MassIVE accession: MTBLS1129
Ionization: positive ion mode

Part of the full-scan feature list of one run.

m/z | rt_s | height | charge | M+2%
236.999 | 167 | 5.3e3 | - | -
366.714 | 167 | 5.3e3 | 2 | -
378.753 | 167 | 6.2e3 | 2 | -
537.540 | 168 | 8.0e3 | - | -
537.287 | 168 | 7.6e3 | 2 | -
451.214 | 168 | 7.4e3 | 1 | -
430.234 | 168 | 7.0e3 | - | -
430.033 | 168 | 5.6e3 | - | -
231.907 | 168 | 5.4e3 | - | -
430.433 | 168 | 5.3e3 | - | -
245.135 | 168 | 5.1e3 | - | -
640.142 | 168 | 6.2e3 | - | -
472.775 | 168 | 1.5e4 | 2 | -
711.304 | 169 | 8.6e3 | 2 | -
243.133 | 169 | 6.2e3 | - | -
711.311 | 169 | 7.7e3 | 2 | -
358.730 | 170 | 1.5e4 | 2 | -
497.233 | 170 | 8.1e3 | - | -
459.280 | 170 | 1.9e4 | - | -
498.943 | 170 | 7.4e3 | 3 | -
521.508 | 170 | 5.4e3 | 2 | -
167.548 | 170 | 5.2e3 | - | -
473.758 | 171 | 6.2e3 | 2 | -
429.271 | 172 | 5.2e3 | - | -
594.618 | 172 | 5.4e3 | 3 | -
501.604 | 172 | 2.8e4 | 3 | -
751.901 | 172 | 6.8e3 | 2 | -
514.254 | 172 | 5.5e3 | 3 | -
495.238 | 172 | 5.2e3 | - | -
484.312 | 173 | 1.7e4 | - | -
257.975 | 173 | 5.4e3 | - | -
465.238 | 173 | 1.1e4 | - | -
452.278 | 173 | 6.3e3 | - | -
564.830 | 173 | 5.6e3 | 2 | -
447.884 | 173 | 5.5e3 | 3 | -
619.650 | 173 | 1.6e4 | 3 | -
464.991 | 173 | 1.1e4 | 2 | -
577.551 | 173 | 7.3e3 | 2 | -
516.301 | 173 | 5.4e3 | 1 | -
577.299 | 174 | 6.0e3 | - | -
